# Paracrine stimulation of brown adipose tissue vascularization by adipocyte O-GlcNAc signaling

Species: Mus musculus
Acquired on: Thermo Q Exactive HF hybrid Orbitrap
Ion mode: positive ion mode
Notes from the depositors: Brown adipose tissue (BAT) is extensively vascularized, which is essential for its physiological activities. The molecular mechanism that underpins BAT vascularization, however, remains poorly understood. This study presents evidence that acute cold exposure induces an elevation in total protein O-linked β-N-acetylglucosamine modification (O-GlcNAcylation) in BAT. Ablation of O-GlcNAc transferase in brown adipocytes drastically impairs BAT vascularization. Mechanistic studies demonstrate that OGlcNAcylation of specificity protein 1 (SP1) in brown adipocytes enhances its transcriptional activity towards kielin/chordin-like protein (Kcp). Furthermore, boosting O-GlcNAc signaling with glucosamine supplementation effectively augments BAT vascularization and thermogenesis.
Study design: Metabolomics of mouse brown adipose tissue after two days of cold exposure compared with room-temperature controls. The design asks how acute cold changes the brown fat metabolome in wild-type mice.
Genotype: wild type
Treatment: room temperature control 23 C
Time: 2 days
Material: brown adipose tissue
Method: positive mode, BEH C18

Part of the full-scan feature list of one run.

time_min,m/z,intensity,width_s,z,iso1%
9.09,355.224,4.7e5,3,-,-
9.09,263.132,4.1e5,3,-,-
9.09,282.131,3.9e5,3,-,-
9.09,324.290,3.7e5,4,-,-
9.09,261.119,3.5e5,2,-,-
9.09,274.127,2.9e5,2,-,-
9.09,290.639,2.7e6,2,2,28
9.09,564.306,2.2e6,2,1,33
9.09,305.247,2.0e6,3,1,19
9.09,266.639,1.0e6,3,2,22
9.09,104.107,1.0e6,3,-,-
9.09,516.307,7.9e5,3,-,-
9.09,298.625,7.3e5,2,2,47
9.09,282.650,5.0e5,2,2,44
9.09,298.127,5.0e5,2,-,-
9.09,345.240,4.9e5,3,-,-
9.09,353.266,4.9e5,3,-,-
9.09,214.217,4.8e5,3,-,-
9.09,299.625,4.2e5,3,-,-
9.09,274.625,4.0e5,3,-,-
9.10,278.639,2.5e6,4,2,30
9.10,228.232,1.3e6,3,1,14
9.10,269.248,3.7e5,3,-,-
9.11,269.616,3.8e6,3,2,28
9.11,452.278,3.5e6,3,1,21
9.11,540.307,2.4e6,4,1,28
9.11,426.262,1.5e6,3,1,21
9.11,522.260,1.5e6,3,1,27
9.11,277.602,1.1e6,3,2,32
9.11,286.625,8.7e5,3,2,31
9.11,277.103,8.6e5,3,-,-
9.11,261.627,8.3e5,3,2,24
9.11,245.616,7.7e5,3,-,-
9.11,270.650,5.6e5,4,2,30
9.11,287.625,5.2e5,4,2,26
9.11,474.260,3.6e5,2,-,-
9.12,313.274,7.2e5,5,1,25
9.12,286.127,5.0e5,4,-,-
9.12,278.602,4.9e5,3,-,-
9.12,311.258,3.3e5,4,-,-
9.13,476.278,3.9e6,3,1,23
9.13,131.962,1.7e6,70,-,-
9.13,299.258,1.2e6,5,-,-
9.13,257.616,7.4e5,3,2,25
9.13,316.285,5.3e5,3,-,-
9.13,524.278,3.7e5,3,-,-
9.13,498.260,3.6e5,3,-,-
9.13,303.232,3.6e5,3,-,-
9.13,265.602,2.8e5,3,-,-
9.14,173.079,4.3e5,79,-,-
9.14,506.325,3.8e5,2,-,-
9.15,150.113,4.1e6,13,1,7
9.15,134.118,2.7e6,84,-,-
9.15,239.201,2.3e6,3,1,14
9.15,172.095,1.1e6,41,-,-
9.15,295.120,6.0e5,2,-,-
9.15,261.170,4.4e5,2,-,-
9.16,221.190,8.8e5,3,-,-
9.16,277.147,8.8e5,3,-,-
9.16,293.120,7.5e5,2,-,-
9.16,261.182,5.6e5,2,-,-
9.16,292.123,3.9e5,2,-,-
9.16,157.123,3.8e5,3,-,-
9.16,323.153,3.1e5,2,-,-
9.16,304.261,3.1e5,21,-,-
9.16,205.195,3.0e5,3,-,-
9.17,235.206,1.0e6,6,1,18
9.17,149.012,9.5e5,68,-,-
9.17,140.068,4.7e5,29,-,-
9.17,200.165,3.3e5,3,-,-
9.17,253.216,3.0e5,6,-,-
9.17,217.195,2.8e5,6,-,-
9.18,271.158,1.1e6,3,-,-
9.18,239.132,8.3e5,3,-,-
9.18,257.143,6.8e5,3,-,-
9.18,323.255,4.8e5,3,-,-
9.18,296.131,4.7e5,2,-,-
9.18,285.137,4.1e5,3,-,-
9.18,262.214,4.0e5,5,-,-
9.18,287.130,3.3e5,3,-,-
9.18,287.207,3.1e5,3,-,-
9.19,274.625,2.8e6,3,2,33
9.19,274.127,1.4e6,3,-,-
9.19,104.107,1.1e6,3,-,-
9.19,255.232,8.7e5,3,1,18
9.19,276.623,5.0e5,3,-,-
9.19,285.206,4.1e5,2,-,-
9.19,307.188,2.8e5,2,-,-
9.20,275.625,1.5e6,3,2,26
9.20,258.650,1.1e6,3,2,28
9.20,275.644,5.5e5,3,-,-
9.20,267.656,3.8e5,2,-,-
9.20,333.240,3.7e5,3,-,-
9.21,303.647,2.1e6,3,2,31
9.21,590.322,1.6e6,2,1,30
9.21,293.248,1.2e6,3,1,19
9.21,185.115,5.9e5,75,-,-
9.22,245.616,3.3e6,3,2,23
9.22,474.260,1.9e6,3,1,27
9.22,88.084,1.4e6,24,-,-
9.22,253.602,1.4e6,3,2,26
9.22,293.209,8.9e5,5,1,15
9.22,253.104,8.9e5,2,-,-
9.22,271.227,7.9e5,3,-,-
9.22,237.627,5.2e5,2,-,-
9.22,254.602,4.7e5,2,2,25
9.22,254.621,2.9e5,2,-,-
9.23,172.133,4.1e6,2,-,-
9.23,291.647,1.4e6,2,2,32
9.23,566.322,9.2e5,3,-,-
9.23,299.633,5.2e5,2,-,-
9.23,391.342,4.7e5,5,-,-
9.23,283.658,4.1e5,2,-,-
9.23,300.633,3.5e5,2,-,-
9.23,299.135,3.4e5,2,-,-
9.24,282.623,4.8e6,3,2,28
9.24,250.214,4.0e6,3,1,14
9.24,548.276,2.5e6,3,1,32
9.24,184.073,1.6e6,3,-,-
9.24,290.609,1.4e6,3,-,-
9.24,274.635,9.3e5,3,2,32
9.24,290.111,9.3e5,3,-,-
9.24,251.201,7.8e5,3,-,-
9.24,294.243,5.8e5,4,1,19
9.24,125.000,5.2e5,3,-,-
9.24,256.613,4.0e5,3,-,-
9.24,237.079,3.9e5,3,-,-
9.24,223.064,3.9e5,3,-,-
9.24,385.274,3.9e5,3,-,-
9.24,1045.627,3.4e5,3,-,-
9.25,271.658,4.2e6,3,2,30
9.25,287.135,3.9e6,3,-,-
9.25,288.633,3.5e6,3,2,29
9.25,109.101,2.4e6,4,1,10
9.25,688.345,1.8e6,3,1,34
9.25,1039.674,1.6e6,2,-,-
9.25,539.314,1.5e6,2,2,61
9.25,289.631,1.5e6,3,2,27
9.25,155.107,1.4e6,4,-,-
9.25,130.083,1.0e6,3,-,-
9.25,547.301,8.5e5,2,2,53
9.25,130.085,7.5e5,3,-,-
9.25,272.657,5.9e5,2,-,-
9.25,98.984,4.7e5,4,-,-
9.25,281.643,4.5e5,2,-,-
9.25,530.291,4.4e5,2,-,-
9.25,363.650,4.4e5,3,-,-
9.25,187.133,3.5e5,4,-,-
9.25,286.635,3.5e5,2,-,-
9.25,130.334,2.9e5,2,-,-
9.25,137.096,2.9e5,4,-,-
9.25,240.100,2.8e5,3,-,-
9.25,531.827,2.8e5,2,-,-
9.26,270.624,3.0e6,3,-,-
9.26,352.246,2.8e6,3,1,18
9.26,524.276,1.5e6,2,-,-
9.26,170.118,1.4e6,3,-,-
9.26,186.149,1.1e6,4,-,-
9.26,278.610,8.9e5,3,2,32
9.26,278.111,8.1e5,2,-,-
9.26,313.274,6.4e5,3,-,-
9.26,281.248,5.5e5,3,-,-
9.26,262.635,5.5e5,3,-,-
9.26,153.091,5.3e5,3,-,-
9.26,316.285,3.4e5,3,-,-
9.26,361.274,3.3e5,2,-,-
9.27,258.624,3.8e6,3,2,29
9.27,500.276,2.0e6,3,1,26
9.27,266.610,1.3e6,3,-,-
9.27,250.635,9.4e5,3,-,-
9.27,664.346,8.8e5,3,1,39
9.27,266.111,7.5e5,3,-,-
9.27,321.240,6.8e5,3,-,-
9.27,337.274,6.3e5,3,-,-
9.27,375.322,3.7e5,3,-,-
9.27,658.336,3.5e5,3,-,-
9.27,194.115,3.5e5,4,-,-
9.27,261.131,3.2e5,57,-,-
9.27,200.165,3.2e5,3,-,-
9.27,351.650,2.8e5,3,-,-
9.27,240.232,3.8e6,2,1,14
9.27,88.084,1.5e6,4,-,-
9.27,172.095,6.6e5,2,-,-
9.27,262.214,5.7e5,2,-,-
9.27,217.105,4.6e5,79,-,-
9.27,163.988,4.5e5,58,-,-
9.28,640.346,1.1e6,3,1,38
9.28,135.081,1.1e6,3,-,-
9.28,104.107,1.0e6,3,-,-
9.28,119.086,8.8e5,3,-,-
9.29,311.633,4.4e6,2,2,33
9.29,311.135,2.7e6,2,-,-
9.29,295.658,2.3e6,2,2,43
9.29,312.633,2.1e6,2,2,35
9.29,317.247,1.1e6,2,1,23
9.29,410.267,8.6e5,3,-,-
9.29,313.631,8.5e5,2,-,-
9.29,142.083,5.0e5,3,-,-
9.29,200.201,4.3e5,3,-,-
9.29,142.085,3.7e5,2,-,-
